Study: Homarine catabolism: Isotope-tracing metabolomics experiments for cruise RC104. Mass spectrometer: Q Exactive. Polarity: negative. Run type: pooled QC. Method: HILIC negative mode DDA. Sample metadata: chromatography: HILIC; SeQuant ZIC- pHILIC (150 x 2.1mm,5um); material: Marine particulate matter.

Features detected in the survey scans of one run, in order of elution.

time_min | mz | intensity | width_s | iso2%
14.23 | 241.9227 | 2.0e4 | 83 | -
14.23 | 206.1622 | 1.7e4 | 64 | -
14.23 | 150.9369 | 1.3e4 | 14 | -
14.25 | 130.0398 | 6.9e4 | 10 | -
14.25 | 108.0190 | 3.8e4 | 6 | -
14.25 | 90.0084 | 3.0e4 | 11 | -
14.25 | 110.0427 | 2.5e4 | 10 | -
14.25 | 104.0240 | 1.8e4 | 8 | -
14.27 | 146.0236 | 2.2e4 | 43 | -
14.29 | 91.0207 | 5.6e4 | 49 | -
14.29 | 87.0438 | 4.4e4 | 197 | -
14.32 | 248.9728 | 1.8e4 | 16 | -
14.34 | 82.0397 | 9.4e4 | 12 | -
14.34 | 68.0128 | 8.1e4 | 4 | -
14.34 | 111.0550 | 6.0e4 | 10 | -
14.34 | 210.9073 | 5.4e4 | 6 | -
14.34 | 171.0666 | 4.1e4 | 8 | -
14.34 | 162.0662 | 3.6e4 | 9 | -
14.34 | 216.9805 | 3.3e4 | 4 | -
14.36 | 65.0132 | 6.8e4 | 12 | -
14.46 | 123.7002 | 9.2e4 | 7 | -
14.76 | 205.1591 | 8.6e4 | 162 | -
14.78 | 194.7836 | 5.8e4 | 5 | -
14.80 | 61.0034 | 4.6e4 | 11 | -
14.81 | 143.1066 | 5.8e4 | 11 | -
14.81 | 123.6998 | 5.4e4 | 6 | -
14.83 | 212.8743 | 6.9e4 | 8 | -
14.83 | 194.2256 | 6.1e4 | 5 | -
14.83 | 195.6316 | 5.3e4 | 5 | -
14.83 | 470.8838 | 4.7e4 | 10 | -
14.84 | 111.0551 | 8.2e4 | 7 | -
14.86 | 121.0507 | 9.5e4 | 12 | -
14.86 | 108.0190 | 7.6e4 | 5 | -
14.86 | 124.0504 | 6.2e4 | 13 | -
14.88 | 211.2788 | 6.4e4 | 9 | -
14.89 | 154.9644 | 8.2e4 | 13 | -
14.91 | 63.9994 | 4.8e4 | 7 | -
14.97 | 96.9093 | 4.9e4 | 12 | -
14.98 | 191.0189 | 5.1e4 | 8 | -
14.98 | 336.8333 | 3.9e4 | 10 | -
14.98 | 134.9148 | 2.7e4 | 6 | -
14.98 | 212.0250 | 1.8e4 | 35 | -
15.00 | 176.9317 | 5.3e4 | 55 | -
15.00 | 238.8782 | 3.9e4 | 23 | -
15.00 | 212.2381 | 2.9e4 | 11 | -
15.00 | 218.8938 | 2.4e4 | 11 | -
15.00 | 352.8109 | 2.1e4 | 11 | -
15.00 | 117.0908 | 1.4e4 | 6 | -
15.02 | 196.9274 | 3.0e4 | 40 | -
15.02 | 274.8872 | 1.5e4 | 8 | -
15.05 | 61.1150 | 7.1e4 | 9 | -
15.05 | 210.9073 | 6.7e4 | 42 | -
15.05 | 108.9361 | 1.5e4 | 8 | -
15.05 | 376.8129 | 1.4e4 | 14 | -
15.05 | 356.8236 | 1.3e4 | 13 | -
15.07 | 93.0081 | 3.8e4 | 16 | -
15.07 | 84.0190 | 2.7e4 | 4 | -
15.07 | 69.0081 | 2.5e4 | 15 | -
15.07 | 76.9867 | 2.3e4 | 5 | -
15.07 | 119.0238 | 2.2e4 | 17 | -
15.07 | 101.0230 | 1.7e4 | 23 | -
15.07 | 76.0026 | 1.6e4 | 10 | -
15.07 | 206.1622 | 1.5e4 | 38 | -
15.07 | 84.0441 | 1.3e4 | 14 | -
15.07 | 164.0818 | 1.2e4 | 17 | -
15.09 | 296.8688 | 1.9e4 | 27 | -
15.09 | 258.8741 | 1.3e4 | 7 | -
15.09 | 158.9553 | 1.2e4 | 22 | -
15.11 | 104.0241 | 2.0e4 | 15 | -
15.13 | 234.9226 | 2.7e4 | 50 | -
15.13 | 138.9132 | 1.3e4 | 53 | -
15.15 | 121.0281 | 2.7e4 | 6 | -
15.15 | 212.1327 | 2.6e4 | 12 | -
15.17 | 211.9121 | 3.6e4 | 14 | -
15.19 | 252.9208 | 4.0e4 | 76 | -
15.19 | 175.0616 | 3.8e4 | 21 | -
15.19 | 160.0505 | 2.6e4 | 9 | -
15.19 | 120.0191 | 1.7e4 | 17 | -
15.19 | 201.0772 | 1.5e4 | 13 | -
15.19 | 216.0883 | 1.3e4 | 6 | -
15.22 | 92.9586 | 3.0e4 | 48 | -
15.22 | 110.0428 | 2.9e4 | 9 | -
15.22 | 116.0241 | 2.7e4 | 17 | -
15.22 | 94.0033 | 2.6e4 | 15 | -
15.22 | 174.0663 | 1.9e4 | 24 | -
15.22 | 108.0383 | 1.6e4 | 14 | -
15.22 | 117.0444 | 1.5e4 | 10 | -
15.24 | 134.9806 | 7.9e4 | 17 | -
15.24 | 132.8666 | 2.4e4 | 37 | -
15.29 | 194.9298 | 9.9e4 | 43 | -
15.29 | 268.8984 | 3.4e4 | 53 | -
15.29 | 146.0964 | 1.6e4 | 55 | -
15.31 | 226.8850 | 1.2e4 | 22 | -
15.33 | 94.9629 | 4.1e4 | 36 | -
15.35 | 276.8797 | 1.5e4 | 25 | -
15.37 | 137.9397 | 4.5e4 | 20 | -
15.37 | 121.0282 | 2.6e4 | 13 | -
15.39 | 108.0190 | 5.0e4 | 36 | -
15.39 | 161.0459 | 2.8e4 | 51 | -
15.39 | 123.0187 | 1.9e4 | 39 | -
15.39 | 135.0664 | 1.5e4 | 27 | -
15.39 | 160.0618 | 1.4e4 | 23 | -
15.41 | 148.0505 | 9.7e4 | 23 | -
15.41 | 131.0351 | 7.7e4 | 9 | -
15.41 | 61.0169 | 6.4e4 | 10 | -
15.41 | 93.0081 | 4.2e4 | 8 | -
15.41 | 90.0084 | 3.5e4 | 8 | -
15.41 | 135.0300 | 2.0e4 | 7 | -
15.41 | 94.0032 | 1.9e4 | 18 | -
15.41 | 253.9215 | 1.7e4 | 36 | -
15.41 | 151.0614 | 1.3e4 | 36 | -
15.41 | 132.0191 | 1.3e4 | 26 | -
15.43 | 61.1149 | 5.9e4 | 23 | -
15.43 | 211.2794 | 3.8e4 | 15 | -
15.46 | 96.9100 | 1.7e4 | 14 | -
15.46 | 284.2672 | 1.4e4 | 23 | -
15.46 | 274.9154 | 1.3e4 | 20 | -
15.48 | 254.9183 | 1.6e4 | 34 | -
15.50 | 212.1308 | 3.5e4 | 31 | -
15.52 | 94.9917 | 5.4e4 | 40 | -
15.52 | 211.9116 | 4.8e4 | 9 | -
15.52 | 212.2385 | 2.2e4 | 9 | -
15.52 | 105.9346 | 1.4e4 | 45 | -
15.54 | 61.0167 | 8.7e4 | 7 | -
15.54 | 128.9668 | 3.3e4 | 46 | -
15.54 | 212.2360 | 2.7e4 | 7 | -
15.56 | 150.9583 | 3.7e4 | 32 | -
15.56 | 96.9103 | 1.4e4 | 12 | -
15.58 | 94.9629 | 4.6e4 | 23 | -
15.58 | 121.0282 | 3.3e4 | 10 | -
15.58 | 212.0161 | 3.0e4 | 13 | -
15.60 | 166.0533 | 4.4e4 | 180 | -
15.60 | 115.0136 | 1.4e4 | 10 | -
15.63 | 121.0031 | 1.5e4 | 24 | -
15.65 | 131.0350 | 7.5e4 | 7 | -
15.65 | 173.0823 | 2.6e4 | 22 | -
15.65 | 135.0664 | 1.6e4 | 20 | -
15.65 | 203.0930 | 1.3e4 | 20 | -
15.67 | 94.9917 | 6.1e4 | 17 | -
15.67 | 164.0819 | 1.3e4 | 10 | -
15.72 | 98.0346 | 2.0e4 | 22 | -
15.72 | 263.9115 | 1.5e4 | 14 | -
15.72 | 156.9384 | 1.3e4 | 24 | -
15.73 | 61.0165 | 5.8e4 | 8 | -
15.73 | 155.9992 | 2.7e4 | 52 | -
15.73 | 212.0253 | 1.9e4 | 28 | -
15.75 | 150.9583 | 4.1e4 | 58 | -
15.75 | 257.9470 | 1.2e4 | 35 | -
15.77 | 212.0177 | 3.4e4 | 38 | -
15.80 | 121.0282 | 2.9e4 | 26 | -
15.80 | 100.0026 | 1.8e4 | 39 | -
15.80 | 151.0502 | 1.7e4 | 23 | -
15.84 | 212.1228 | 1.7e4 | 54 | -
15.84 | 76.9967 | 1.6e4 | 19 | -
15.86 | 212.1321 | 3.0e4 | 11 | -
15.86 | 157.0108 | 1.3e4 | 24 | -
15.90 | 131.0351 | 6.8e4 | 15 | -
15.90 | 76.9867 | 2.2e4 | 8 | -
15.90 | 94.0033 | 2.2e4 | 21 | -
15.90 | 110.0234 | 1.6e4 | 63 | -
15.90 | 184.0620 | 1.6e4 | 23 | -
15.90 | 308.8910 | 1.5e4 | 45 | -
15.90 | 160.0618 | 1.5e4 | 15 | -
15.93 | 61.1148 | 6.8e4 | 11 | -
15.93 | 96.9104 | 1.8e4 | 24 | -
15.96 | 292.9133 | 1.7e4 | 17 | -
15.96 | 220.9156 | 1.6e4 | 6 | -
15.99 | 212.0256 | 1.7e4 | 69 | -
15.99 | 174.0662 | 1.6e4 | 17 | -
15.99 | 196.9275 | 1.4e4 | 49 | -
15.99 | 102.9874 | 1.3e4 | 24 | -
15.99 | 211.0663 | 1.3e4 | 32 | -
15.99 | 191.0566 | 1.2e4 | 10 | -
16.00 | 61.0167 | 6.7e4 | 10 | -
16.05 | 61.1149 | 7.6e4 | 14 | -
16.05 | 141.0002 | 7.1e4 | 74 | -
16.05 | 212.8740 | 4.5e4 | 39 | -
16.05 | 211.2792 | 4.4e4 | 21 | -
16.05 | 78.9577 | 2.1e4 | 40 | -
16.05 | 274.9216 | 1.4e4 | 11 | -
16.05 | 248.9649 | 1.2e4 | 35 | -
16.09 | 210.0589 | 3.6e4 | 31 | -
16.09 | 215.0820 | 1.8e4 | 109 | -
16.11 | 212.0936 | 8.9e4 | 29 | -
16.11 | 212.1227 | 1.6e4 | 40 | -
16.13 | 212.0184 | 3.0e4 | 20 | -
16.13 | 194.9692 | 1.3e4 | 44 | -
16.15 | 193.9722 | 1.6e4 | 35 | -
16.19 | 61.0168 | 9.0e4 | 5 | -
16.19 | 211.9110 | 3.3e4 | 9 | -
16.19 | 146.0542 | 1.4e4 | 9 | -
16.21 | 135.0664 | 1.6e4 | 32 | -
16.21 | 135.0188 | 1.6e4 | 29 | -
16.21 | 201.0772 | 1.6e4 | 39 | -
16.23 | 131.0351 | 9.2e4 | 9 | -
16.23 | 173.0458 | 2.3e4 | 11 | -
16.23 | 200.0932 | 1.9e4 | 9 | -
16.23 | 135.0300 | 1.8e4 | 15 | -
16.23 | 212.1231 | 1.6e4 | 38 | -
16.23 | 228.0882 | 1.3e4 | 10 | -
